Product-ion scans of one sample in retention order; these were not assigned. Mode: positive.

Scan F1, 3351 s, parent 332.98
240.2114:117 272.0964:139 272.9171:999 296.8523:43 314.2465:89 315.0195:296 316.0047:62

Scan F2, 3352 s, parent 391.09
112.9027:67 148.9572:999 167.0197:256 279.0346:366 371.9945:51

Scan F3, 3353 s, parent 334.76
214.9047:68 220.8519:52 241.1957:37 260.9553:40 273.0477:122 274.1488:485 274.8279:999 291.7369:60 316.0591:53 317.0989:198

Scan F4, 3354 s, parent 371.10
116.9878:81 133.0278:674 174.9617:38 177.0494:537 195.0097:139 221.1812:271 252.9031:36 265.1413:282 283.1335:331 287.0330:46 294.9813:138 310.9747:144 315.2742:43 327.1620:333 329.0029:999 350.9871:118 352.1269:71 353.1026:424

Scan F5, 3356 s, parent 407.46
164.9634:47 195.0094:615 220.8055:32 292.9219:86 295.1027:131 335.3085:32 346.2744:134 346.9660:999 348.0583:78 351.1476:230 360.8696:227 363.3541:107 364.4390:125 365.1248:73 371.1804:50 378.7772:51 389.0602:613 390.1446:166

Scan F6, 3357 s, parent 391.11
112.9529:66 148.9660:999 166.9104:258 260.8180:96 279.0380:370 372.0148:43

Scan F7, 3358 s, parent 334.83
214.9649:31 273.0426:45 274.2150:357 274.8206:999 316.3398:46 317.1129:108

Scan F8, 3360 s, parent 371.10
133.0535:679 175.0078:45 177.1547:798 195.0818:252 221.0368:176 265.1221:199 268.9667:40 276.9038:51 283.1718:283 310.9627:165 315.3478:50 325.1956:52 327.2443:191 329.0402:999 351.0166:67 351.9606:185 353.1256:331 368.9847:43

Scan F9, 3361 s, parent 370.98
116.9636:31 194.9567:379 268.9702:67 294.9206:107 310.9104:276 314.1599:41 324.3396:63 325.2835:34 328.9875:999 329.9439:43 352.9962:259

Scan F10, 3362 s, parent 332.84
240.2246:242 271.9161:158 272.9490:999 285.9033:31 296.9136:37 314.2492:114 315.0203:550 316.0314:61

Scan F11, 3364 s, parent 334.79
214.9275:43 220.9483:32 272.9496:74 274.1983:480 274.8011:999 316.1428:48 317.0416:176

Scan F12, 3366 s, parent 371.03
133.0284:999 177.1225:961 195.0272:128 221.0332:229 239.2277:91 265.1028:269 269.0765:60 277.1360:112 283.1630:534 309.1196:120 311.0534:60 315.2211:56 327.1649:465 328.3987:109 329.0394:484 351.1668:116 352.3116:66 353.1993:219

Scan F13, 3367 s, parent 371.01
116.8643:32 195.0652:403 252.8915:32 268.8792:92 286.9000:30 294.9490:136 310.9384:288 314.1017:38 325.3120:36 328.9231:999 329.9615:48 353.0193:312 354.0547:33

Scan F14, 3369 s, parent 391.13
113.0269:68 148.9482:999 166.9366:264 279.0058:364 372.0704:33

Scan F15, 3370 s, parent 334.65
214.7844:131 220.8174:159 241.2258:208 261.0702:68 266.9504:81 273.0298:889 273.9796:910 274.8170:999 287.8647:62 288.9254:131 291.3196:118 292.2461:79 299.1869:85 306.1189:51 315.1249:120 316.0734:189 317.0294:882 318.1777:55

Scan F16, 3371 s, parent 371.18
132.9747:307 174.9337:43 177.0319:265 195.0393:153 221.0777:88 265.1782:35 268.9759:47 283.1450:156 294.9653:42 310.9338:177 315.1873:56 327.2755:176 328.9103:999 350.8978:95 352.3191:54 353.0400:169

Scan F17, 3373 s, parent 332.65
171.0323:32 195.1642:33 240.2609:377 269.2418:30 270.8965:58 271.8765:312 272.9620:999 285.9402:43 287.1592:56 291.0261:120 296.3203:37 297.0455:47 313.1670:60 314.3560:310 315.0045:904 315.9586:91

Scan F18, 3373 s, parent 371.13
116.8971:43 195.0501:412 268.8744:90 294.9137:129 310.9027:279 314.1444:43 328.9650:999 330.0038:53 352.9475:294

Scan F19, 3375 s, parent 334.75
214.8988:42 220.8999:48 241.1781:58 260.9719:50 266.9031:45 272.9984:139 274.0979:330 274.7800:999 288.9792:59 292.1839:46 292.8773:76 316.1994:79 317.1091:244

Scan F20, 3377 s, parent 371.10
132.9989:999 175.1086:87 177.1331:856 195.0530:165 220.9751:203 223.1422:67 239.2017:98 264.9239:275 283.2333:560 309.1608:86 310.8448:122 314.9506:123 326.9733:474 328.4064:166 329.0454:390 350.8557:92 351.9524:123 353.0471:471

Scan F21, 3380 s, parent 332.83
240.1760:168 241.2505:35 272.0063:181 273.0005:999 286.9778:33 290.2297:46 297.1846:32 314.1793:106 315.0339:513 315.9800:83

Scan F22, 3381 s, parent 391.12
113.0250:65 148.9679:999 166.9420:250 278.9718:376 371.9242:55

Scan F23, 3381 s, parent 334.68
149.0180:43 194.8581:42 215.0234:46 220.8905:93 261.0610:62 273.1006:415 274.1755:619 274.9311:999 287.8072:44 288.9496:90 292.2224:112 293.0184:39 298.8567:55 315.1458:45 316.2807:131 317.0903:247 318.1976:51

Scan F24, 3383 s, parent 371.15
133.0511:999 177.1801:819 195.0526:175 221.0585:273 239.2329:80 265.0633:249 276.9232:61 283.2227:371 295.0800:51 311.0406:280 325.2761:58 327.2580:398 329.0673:896 351.0816:250 352.1203:114 353.1315:515 356.2266:54 369.1044:41

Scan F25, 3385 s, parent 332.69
149.0623:37 240.1727:416 241.2180:105 271.1136:101 271.8845:290 272.9389:923 285.9509:31 286.9488:51 290.3112:102 291.1724:36 297.2856:37 313.2514:44 314.8347:999 316.0301:87

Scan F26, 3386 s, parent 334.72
214.9696:41 220.8713:48 241.2748:37 261.1541:32 272.9917:190 274.0865:544 274.8410:999 287.9440:37 298.9582:36 317.1945:190

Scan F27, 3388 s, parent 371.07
132.9928:74 177.0762:52 195.0496:189 237.0956:39 294.9911:67 310.9830:179 328.9010:999 353.0334:143

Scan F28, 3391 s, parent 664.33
551.2239:140 552.2334:364 607.3036:348 608.3022:999

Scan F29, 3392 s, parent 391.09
113.0048:63 148.9332:999 167.0179:288 260.7348:122 278.9492:394 372.0036:71

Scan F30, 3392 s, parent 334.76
220.7667:43 261.0613:38 272.9538:186 274.0795:619 274.8258:999 288.0739:31 288.9921:52 291.2356:36 292.0480:35 292.7144:47 298.9554:34 316.2044:74 317.0248:286

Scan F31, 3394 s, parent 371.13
133.0750:986 177.0691:906 194.9925:221 221.0240:237 239.2319:72 244.1788:51 265.3038:196 276.9127:59 283.2051:345 309.0512:72 311.0512:220 313.2125:71 315.1622:64 327.2361:535 329.0269:999 351.0293:119 352.0978:100 353.0811:267

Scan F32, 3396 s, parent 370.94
116.9760:40 194.9837:452 203.0910:30 237.1195:33 269.0246:80 294.9538:118 310.9958:297 314.1503:36 324.3263:69 328.9419:999 353.0094:291

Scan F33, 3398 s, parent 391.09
112.9495:64 148.9613:999 166.9303:264 278.9860:393 372.0211:84

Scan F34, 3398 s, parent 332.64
166.8538:35 199.0359:30 240.2526:340 255.2026:39 269.0403:40 271.1152:96 271.9585:331 272.9894:912 287.0235:72 288.0804:37 297.2079:41 315.0419:999 316.1479:72

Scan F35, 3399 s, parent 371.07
132.9320:376 177.0851:299 178.9974:31 194.9574:185 221.0778:121 239.1871:39 265.0969:41 283.1670:103 294.9481:75 309.2515:36 311.0138:224 327.2254:133 328.3129:62 328.9433:999 350.9866:74 353.1625:182

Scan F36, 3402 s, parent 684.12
267.0215:57 281.0173:31 325.0178:38 341.0010:442 341.9830:66 355.0649:211 356.1089:32 358.6859:57 429.0197:999 430.0818:150 665.3444:117 666.3942:133

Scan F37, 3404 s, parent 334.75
214.9532:44 220.8474:76 241.2524:48 261.1343:76 272.9466:225 274.0717:741 274.8038:999 289.0030:49 291.0547:36 292.0252:94 292.8958:49 299.0506:64 315.9298:66 317.0274:402

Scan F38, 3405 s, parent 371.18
116.9138:33 133.0449:376 177.0459:502 195.0140:132 203.1025:37 221.0724:168 237.1234:52 239.1273:66 265.0366:85 283.1947:202 294.9217:40 309.0876:40 310.9937:167 324.9930:37 327.1903:127 329.0031:999 351.0438:106 353.1010:261

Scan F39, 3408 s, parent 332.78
195.0762:34 240.3013:219 271.8512:276 272.8867:999 286.0108:48 286.9925:40 290.2700:36 290.9212:54 297.1816:52 314.3255:283 315.0522:427 315.9986:83

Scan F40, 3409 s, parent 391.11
112.9688:75 148.9789:999 166.9247:269 260.0204:43 260.7226:99 279.0042:381 372.0807:72

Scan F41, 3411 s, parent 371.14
133.0414:914 175.1468:47 177.1013:999 194.9951:125 221.0982:211 237.0066:73 239.1837:51 265.1859:281 283.1801:280 286.9649:41 309.2292:48 311.1783:230 315.1605:34 327.2395:312 329.0127:684 351.1198:94 351.8454:66 353.2616:266

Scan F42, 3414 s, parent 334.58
214.7761:89 220.8290:167 241.2454:110 261.1000:67 267.1174:53 273.1371:999 273.9890:789 274.8139:748 288.0023:118 289.0835:98 290.6882:100 292.1852:78 293.0129:95 299.1907:148 315.3456:203 316.2245:334 317.0774:708 318.1199:63

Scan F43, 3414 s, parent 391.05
113.1171:59 148.9595:999 166.9993:275 279.0027:368 372.0224:64

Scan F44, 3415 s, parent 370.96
116.9727:38 194.9784:386 268.9049:92 294.9084:120 310.8912:284 314.2351:34 324.2825:39 328.9925:999 352.9455:289

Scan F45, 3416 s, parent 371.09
133.0243:999 175.0863:175 176.9751:503 194.9170:217 221.0060:346 259.0802:81 265.1685:383 276.9530:228 283.1819:249 299.0409:74 309.1953:170 311.0967:215 315.1938:95 327.1232:486 328.9800:617 350.9930:384 352.0283:94 352.9963:343

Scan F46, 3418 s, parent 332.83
240.2943:168 271.8356:186 272.9077:999 287.0466:35 289.9612:38 290.7758:52 296.8844:51 314.3382:144 315.0124:475 316.0312:56

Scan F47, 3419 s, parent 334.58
220.8755:112 236.9669:48 261.0652:110 266.9880:54 273.1429:972 273.9993:999 274.8151:642 278.0878:46 279.0538:47 287.2739:79 288.9322:116 292.0405:104 292.9527:131 297.2354:59 298.7604:114 315.1606:177 316.0494:199 317.1098:762

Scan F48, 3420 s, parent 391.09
112.9783:74 148.9387:999 166.9120:257 278.9350:370 371.9542:70

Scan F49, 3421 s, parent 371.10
116.8798:35 195.0482:393 268.8942:79 294.9609:126 310.9186:286 314.1263:32 328.9282:999 330.0418:40 352.9562:266

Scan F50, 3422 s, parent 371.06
133.0483:71 177.0835:88 195.0099:206 268.9196:35 294.9799:52 310.9451:163 329.0369:999 353.0898:113

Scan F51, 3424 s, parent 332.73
138.0211:31 171.1480:36 194.9822:34 240.2287:442 241.1965:66 255.1335:37 271.0669:70 271.8883:310 272.9109:999 285.9784:34 287.0709:65 289.0766:36 290.0467:51 290.9410:87 297.1811:67 314.2913:231 315.0426:848 316.1479:79

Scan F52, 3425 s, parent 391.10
113.0176:67 148.9532:999 166.9274:247 260.0859:38 279.0084:395 371.9849:98

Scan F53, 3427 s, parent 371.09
133.0399:606 177.0951:344 195.0745:197 221.0897:190 264.9664:71 268.9413:69 276.9000:66 283.0650:120 310.1464:47 311.0171:145 312.7390:37 315.1567:69 327.1666:246 328.9124:999 350.8460:139 352.1407:172 353.0042:142 353.9661:39

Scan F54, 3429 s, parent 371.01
116.9536:38 194.9879:409 268.8979:80 295.0464:128 310.9302:263 328.9219:999 353.0250:256

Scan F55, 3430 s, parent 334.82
214.8389:53 220.7458:44 261.0035:55 272.9845:92 274.1584:561 274.7939:999 298.8913:55 316.3077:87 317.0531:239

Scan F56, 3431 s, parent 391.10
112.9610:62 148.9642:999 166.9886:247 278.9803:358 372.0046:63

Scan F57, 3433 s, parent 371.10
132.9457:544 161.0372:62 177.0746:401 194.8905:125 221.0379:135 265.1349:153 277.0620:40 283.1233:267 287.1536:40 294.9686:32 310.9811:91 315.2037:68 327.2433:93 328.9937:999 350.9317:94 353.1440:200 369.0382:37

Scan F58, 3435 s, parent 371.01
116.9132:39 195.0388:435 268.9364:83 295.0394:119 310.9189:290 328.9688:999 352.9684:264

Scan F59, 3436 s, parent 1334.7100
1083.9619:224 1088.5969:270 1133.5961:213 1225.5079:861 1239.3033:220 1248.5488:488 1249.7120:241 1268.4784:400 1269.3147:336 1277.0262:452 1279.1707:345 1288.0695:273 1298.8370:213 1305.1213:532 1309.5728:656 1310.2450:999 1312.4963:650 1324.2499:234

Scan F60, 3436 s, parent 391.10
112.9828:58 148.9592:999 166.9733:261 259.8843:40 260.7780:103 279.0402:375 371.9291:84

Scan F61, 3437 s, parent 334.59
204.9525:44 220.9448:173 241.2545:100 260.8785:134 267.0117:44 273.0741:566 274.0370:999 274.8903:662 287.9451:100 288.9642:99 290.1175:55 290.9554:64 291.9219:186 293.0951:119 298.8143:114 315.2041:98 316.2656:224 317.1095:641

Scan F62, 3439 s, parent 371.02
133.0970:59 176.9989:50 195.0145:226 268.9119:39 295.0337:60 310.9252:202 329.0019:999 352.9825:128

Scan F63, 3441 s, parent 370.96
116.9558:32 194.9991:394 269.0078:65 294.9659:114 310.9400:289 324.3135:41 328.9440:999 352.9814:290

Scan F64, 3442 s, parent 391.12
113.0179:66 148.9267:999 166.9240:246 278.9971:374 371.9485:76

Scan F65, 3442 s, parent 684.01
266.9599:54 324.9813:39 341.0202:418 342.0342:31 354.9694:193 358.7490:55 429.0004:999 430.1019:75 628.9301:41 664.7021:31 665.3599:196 666.3167:137

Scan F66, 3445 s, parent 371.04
133.0530:53 177.1059:67 195.0609:225 268.9506:40 295.0308:60 310.9357:201 328.9705:999 353.0048:135

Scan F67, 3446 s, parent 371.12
116.9031:39 194.9592:385 269.0141:67 294.9193:116 310.9269:263 328.9050:999 353.0246:258

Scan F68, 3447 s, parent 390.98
113.0765:61 148.9405:999 167.0018:270 260.0400:53 260.7282:77 279.0658:387 371.9835:110

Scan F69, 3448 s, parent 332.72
195.0054:41 213.9969:35 240.2408:405 241.2837:97 255.1133:63 271.2730:143 272.1230:356 272.9402:999 286.1574:37 286.9841:60 290.1583:68 290.8595:84 296.8863:76 314.3398:311 315.0279:911 316.0241:75

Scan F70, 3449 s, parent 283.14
89.0556:565 132.9617:999 177.0208:895 195.0599:209 221.0137:80 239.1691:152 265.2092:102

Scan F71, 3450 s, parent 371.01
116.9912:36 133.0904:694 177.0739:555 195.0902:173 221.0768:162 265.0910:188 283.2576:203 295.0577:31 309.1005:51 310.9435:105 327.2252:159 328.9388:999 351.3242:43 352.1809:34 353.0660:251

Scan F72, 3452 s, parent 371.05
116.9127:36 195.0559:412 268.8873:93 294.9386:122 310.9867:292 328.9494:999 353.0150:282

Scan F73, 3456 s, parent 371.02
133.0677:386 177.0757:360 194.9358:170 221.0369:76 239.1145:44 265.1886:102 283.2090:214 294.9688:93 311.0753:152 327.0939:98 328.9265:999 351.0151:118 352.1918:122 353.0206:150

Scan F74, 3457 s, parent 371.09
116.9564:31 195.0502:378 203.0972:30 268.8311:72 294.9868:113 310.9451:255 314.1792:31 328.9387:999 329.9809:42 352.9207:263

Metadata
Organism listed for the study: Uncultured marine microbial community
MS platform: LTQ
Method: positive ionization, LTQ
Setting: water column depth 140 m
Material: marine particulate organic matter
Extract: intact polar lipids
Study: Intact Polar Lipids from Marine Particulate Org Surface
